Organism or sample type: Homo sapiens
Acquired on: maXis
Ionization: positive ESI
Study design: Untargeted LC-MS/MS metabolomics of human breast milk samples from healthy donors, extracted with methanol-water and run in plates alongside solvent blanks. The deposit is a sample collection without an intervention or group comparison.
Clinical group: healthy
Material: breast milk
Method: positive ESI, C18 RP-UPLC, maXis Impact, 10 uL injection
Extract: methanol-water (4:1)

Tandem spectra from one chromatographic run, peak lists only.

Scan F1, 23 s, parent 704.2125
145.0496 <4> 163.0599 <13> 272.0649 <3> 325.1139 <5> 353.0933 <4> 362.0971 <31> 363.0999 <3> 365.1055 <100> 366.1087 <7>

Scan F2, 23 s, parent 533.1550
182.0331 <19> 191.0398 <44> 200.0432 <27> 261.0295 <13> 263.0609 <24> 272.0655 <43> 281.0697 <21> 321.0484 <13> 353.0907 <41> 362.0966 <100>

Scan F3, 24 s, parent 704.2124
145.0495 <4> 163.0600 <14> 272.0646 <3> 325.1126 <5> 343.1238 <2> 353.0921 <5> 362.0962 <33> 363.0999 <3> 365.1055 <100> 366.1097 <6>

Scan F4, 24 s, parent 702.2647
145.0496 <19> 163.0600 <54> 272.0654 <10> 281.0717 <5> 325.1138 <23> 343.1237 <8> 353.0908 <17> 362.0968 <100> 363.1002 <7> 365.1053 <14>

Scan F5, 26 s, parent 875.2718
272.0657 <2> 353.0923 <4> 362.0971 <100> 363.0984 <10> 533.1539 <11> 533.6544 <6> 534.1536 <2>

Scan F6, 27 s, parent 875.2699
353.0921 <5> 362.0969 <100> 363.0984 <10> 533.1537 <12> 533.6564 <4> 534.1577 <3>

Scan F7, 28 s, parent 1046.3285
163.0578 <8> 325.1143 <5> 343.1219 <6> 353.0920 <3> 362.0977 <100> 363.1011 <8> 365.1053 <16> 533.1541 <45> 533.6582 <16> 534.1569 <5>

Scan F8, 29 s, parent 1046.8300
163.0608 <5> 325.1146 <7> 343.1194 <4> 360.1536 <3> 362.0967 <100> 363.1017 <9> 365.1049 <23> 533.1537 <39> 533.6533 <15> 534.1589 <8>

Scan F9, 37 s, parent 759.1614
261.0248 <24> 279.0397 <23> 321.0462 <42> 365.1044 <15> 417.0434 <29> 435.0592 <41> 437.0576 <11> 483.1029 <100> 603.1465 <40> 604.1446 <14>

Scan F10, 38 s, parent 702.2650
145.0487 <7> 163.0603 <31> 272.0647 <14> 281.0691 <6> 325.1142 <14> 343.1211 <4> 353.0919 <17> 362.0971 <100> 363.1018 <5> 365.1054 <26>

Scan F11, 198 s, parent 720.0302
175.1184 <38> 183.1488 <100> 211.1431 <50> 227.1039 <34> 575.9285 <51> 576.2623 <57> 588.0136 <45> 588.3454 <34> 591.2720 <48> 715.3976 <38>

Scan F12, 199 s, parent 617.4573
199.0727 <33> 211.1399 <41> 245.9402 <24> 415.9705 <35> 437.0087 <25> 477.9879 <43> 540.0048 <100> 588.0093 <62> 588.3389 <30> 588.6790 <35>

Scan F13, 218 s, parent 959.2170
86.0955 <5> 183.1508 <26> 211.1437 <30> 286.1766 <100> 287.1790 <15> 385.2442 <9> 730.3541 <6> 822.6562 <5> 887.9261 <5> 902.9562 <8>

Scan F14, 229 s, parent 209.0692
84.9594 <6> 130.9742 <6> 155.0354 <38> 160.0635 <5> 173.0494 <16> 191.0578 <33> 192.0632 <8> 209.0705 <100>

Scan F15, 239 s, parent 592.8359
120.0795 <28> 129.1033 <25> 197.1026 <27> 217.1354 <46> 226.1194 <100> 244.1664 <80> 339.2034 <37> 341.1439 <31> 444.2410 <48> 582.3569 <24>

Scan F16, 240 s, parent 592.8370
120.0823 <21> 129.1017 <20> 185.0926 <35> 197.1032 <27> 217.1338 <40> 226.1176 <100> 244.1615 <43> 313.1989 <19> 444.2386 <42> 582.3596 <25>

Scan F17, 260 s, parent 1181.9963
157.1322 <34> 185.1288 <97> 298.2147 <100> 784.9429 <39> 785.4447 <36> 862.4752 <43> 863.4740 <32> 1143.6525 <53> 1144.6560 <43> 1181.9910 <31>

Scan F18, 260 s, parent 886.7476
157.1364 <58> 169.1341 <35> 183.1490 <40> 185.1288 <88> 205.1182 <40> 211.1430 <44> 280.1641 <41> 282.1816 <49> 298.2140 <100> 426.2347 <42>

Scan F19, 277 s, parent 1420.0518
183.1478 <83> 185.1644 <33> 211.1440 <48> 213.1595 <67> 310.2126 <100> 311.2130 <47> 354.1755 <30> 453.2455 <32> 1415.0520 <44> 1420.0582 <65>

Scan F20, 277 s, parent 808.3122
110.0713 <46> 185.1669 <48> 211.1441 <65> 213.1608 <79> 226.1197 <85> 280.1629 <44> 354.1792 <100> 453.2459 <65> 660.8726 <47> 729.4044 <47>

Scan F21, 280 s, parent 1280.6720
211.1416 <66> 226.1192 <100> 268.1656 <66> 318.1482 <59> 340.1662 <61> 410.2392 <69> 473.2332 <61> 1135.6235 <70> 1136.1051 <95> 1136.6155 <62>

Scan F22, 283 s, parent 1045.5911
136.0757 <50> 169.0952 <32> 183.1458 <47> 211.1445 <85> 226.1192 <100> 268.1660 <40> 340.1666 <33> 354.1777 <41> 453.2416 <39> 566.3273 <42>

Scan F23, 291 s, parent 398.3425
149.0080 <7> 167.0190 <7> 181.9672 <7> 188.8789 <7> 239.9231 <7> 250.8960 <6> 281.0059 <9> 317.9645 <8> 327.9855 <7> 398.3429 <100>

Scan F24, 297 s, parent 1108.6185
198.1243 <10> 226.1181 <67> 227.1250 <11> 260.1109 <10> 339.2052 <14> 345.1768 <100> 346.1802 <18> 436.2546 <33> 555.3145 <14> 780.4203 <28>

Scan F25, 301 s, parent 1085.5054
115.0848 <24> 183.1480 <55> 198.1246 <19> 211.1449 <56> 226.1191 <100> 323.1706 <18> 410.2370 <29> 436.2540 <36> 453.2434 <21> 624.3718 <19>

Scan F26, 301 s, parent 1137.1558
169.0962 <13> 183.1483 <57> 198.1248 <18> 211.1425 <45> 226.1185 <100> 245.1285 <17> 323.1693 <21> 327.1671 <22> 436.2558 <16> 511.2848 <22>

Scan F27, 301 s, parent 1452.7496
183.1514 <35> 211.1456 <40> 226.1188 <100> 268.1650 <23> 367.2326 <34> 436.2535 <51> 470.2366 <24> 487.2834 <24> 624.3746 <27> 1143.6437 <27>

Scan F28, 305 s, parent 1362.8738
183.1505 <32> 211.1427 <42> 226.1180 <100> 268.1671 <21> 282.1766 <22> 367.2339 <30> 436.2566 <37> 453.2452 <22> 511.2825 <25> 624.3721 <28>

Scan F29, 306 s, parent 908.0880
136.0749 <21> 183.1492 <56> 198.1244 <26> 211.1442 <40> 226.1183 <100> 227.1201 <21> 339.2037 <20> 354.1742 <23> 436.2527 <19> 453.2473 <20>

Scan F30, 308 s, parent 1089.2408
183.1486 <69> 211.1447 <62> 217.1330 <31> 226.1192 <100> 227.1179 <25> 268.1663 <24> 323.1747 <25> 367.2371 <23> 436.2547 <30> 598.3030 <27>
